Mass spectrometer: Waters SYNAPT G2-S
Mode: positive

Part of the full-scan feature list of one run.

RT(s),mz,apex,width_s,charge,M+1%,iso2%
18,817.6489,1.1e3,37,-,-,-
18,180.1026,5.2e2,20,-,-,-
18,705.5035,4.7e2,37,-,-,-
27,565.5142,4.6e2,20,-,-,-
32,389.1929,5.0e2,20,-,-,-
32,600.4634,3.8e2,25,-,-,-
35,388.3978,7.3e2,29,-,-,-
35,810.7469,5.5e2,29,-,-,-
35,822.7549,5.0e2,49,-,-,-
35,720.5162,4.9e2,25,-,-,-
35,170.0958,4.8e2,46,-,-,-
35,802.6266,4.0e2,29,-,-,-
39,786.6027,7.8e2,32,-,-,-
39,206.1178,5.9e2,54,-,-,-
39,363.3080,5.5e2,24,-,-,-
39,416.0334,5.1e2,34,-,-,-
44,842.6670,1.2e3,29,1,72,-
44,701.4152,1.0e3,32,-,-,-
44,789.6391,8.7e2,29,-,-,-
44,818.6695,8.6e2,46,-,-,-
44,182.1727,6.5e2,49,-,-,-
44,783.1386,6.5e2,37,-,-,-
44,345.7391,5.9e2,49,-,-,-
47,706.1305,2.3e3,44,-,-,-
47,495.6017,5.9e2,49,-,-,-
47,709.1240,5.3e2,53,-,-,-
47,733.5183,5.2e2,25,-,-,-
52,323.1953,7.4e2,34,-,-,-
52,393.2966,6.0e2,34,-,-,-
52,226.1427,4.0e2,41,-,-,-
56,752.2313,1.8e3,34,-,-,-
56,815.6529,1.6e3,41,-,-,-
56,430.0873,7.0e2,49,-,-,-
56,268.2996,6.2e2,49,-,-,-
56,813.6175,5.4e2,20,-,-,-
56,801.6427,5.4e2,32,-,-,-
56,238.1794,5.3e2,16,-,-,-
56,505.1048,4.9e2,44,-,-,-
61,782.7263,6.6e2,20,-,-,-
61,512.4118,6.6e2,37,-,-,-
61,669.6186,5.8e2,29,-,-,-
61,277.1896,5.7e2,49,-,-,-
61,561.3681,5.5e2,37,-,-,-
61,259.2826,5.2e2,25,-,-,-
61,827.6594,4.8e2,34,-,-,-
61,564.6014,3.7e2,36,-,-,-
64,803.6529,1.2e3,58,-,-,-
64,320.7166,7.5e2,58,-,-,-
64,762.5594,5.2e2,32,-,-,-
64,186.1849,5.0e2,34,-,-,-
64,166.1592,4.8e2,49,-,-,-
64,182.1905,4.2e2,29,-,-,-
68,780.1577,1.5e3,25,-,-,-
68,222.1677,5.7e2,20,-,-,-
68,813.5984,5.2e2,41,-,-,-
81,337.2735,9.2e3,17,-,-,-
81,175.1482,7.2e3,22,-,-,-
81,267.2101,6.5e3,17,-,-,-
81,133.0646,3.8e3,17,-,-,-
90,652.4083,8.6e3,21,-,-,-
90,415.2495,5.3e3,30,-,-,-
115,353.2467,4.2e3,42,-,-,-
120,367.1560,9.1e3,35,-,-,-
120,512.3323,3.6e3,17,-,-,-
124,355.2624,9.0e3,16,-,-,-
124,283.1746,8.6e3,42,-,-,-
124,515.3131,6.2e3,16,-,-,-
124,450.2657,5.7e3,21,-,-,-
124,664.3433,5.3e3,12,-,-,-
124,473.3054,2.0e3,33,-,-,-
128,363.2158,5.6e3,21,-,-,-
128,722.5061,5.5e3,75,-,-,-
128,389.1729,4.5e3,37,-,-,-
128,335.2362,4.4e3,26,-,-,-
128,514.2819,4.4e3,21,-,-,-
128,122.0240,3.4e3,25,-,-,-
128,607.3829,3.3e3,42,-,-,-
128,638.3090,2.2e3,16,-,-,-
128,475.3007,2.0e3,21,-,-,-
133,590.1924,8.7e3,25,1,34,-
133,574.2194,5.9e3,25,-,-,-
133,536.2637,5.8e3,21,-,-,-
133,329.2081,4.3e3,30,-,-,-
133,473.2636,3.9e3,38,-,-,-
133,511.3809,3.3e3,22,-,-,-
133,533.3636,2.9e3,25,-,-,-
133,195.1220,2.7e3,30,-,-,-
133,489.3386,2.3e3,30,-,-,-
133,415.2111,1.7e3,21,-,-,-
133,361.2003,1.7e3,30,-,-,-
133,345.2047,1.7e3,42,-,-,-
136,792.5625,7.8e3,42,1,59,-
136,401.2859,4.9e3,25,-,-,-
136,288.2891,4.6e3,30,-,-,-
136,847.5467,3.5e3,38,-,-,-
136,357.2605,3.3e3,42,-,-,-
136,453.1662,3.1e3,25,-,-,-
136,445.3113,2.9e3,33,-,-,-
136,154.0501,2.9e3,22,-,-,-
136,316.2108,2.7e3,33,-,-,-
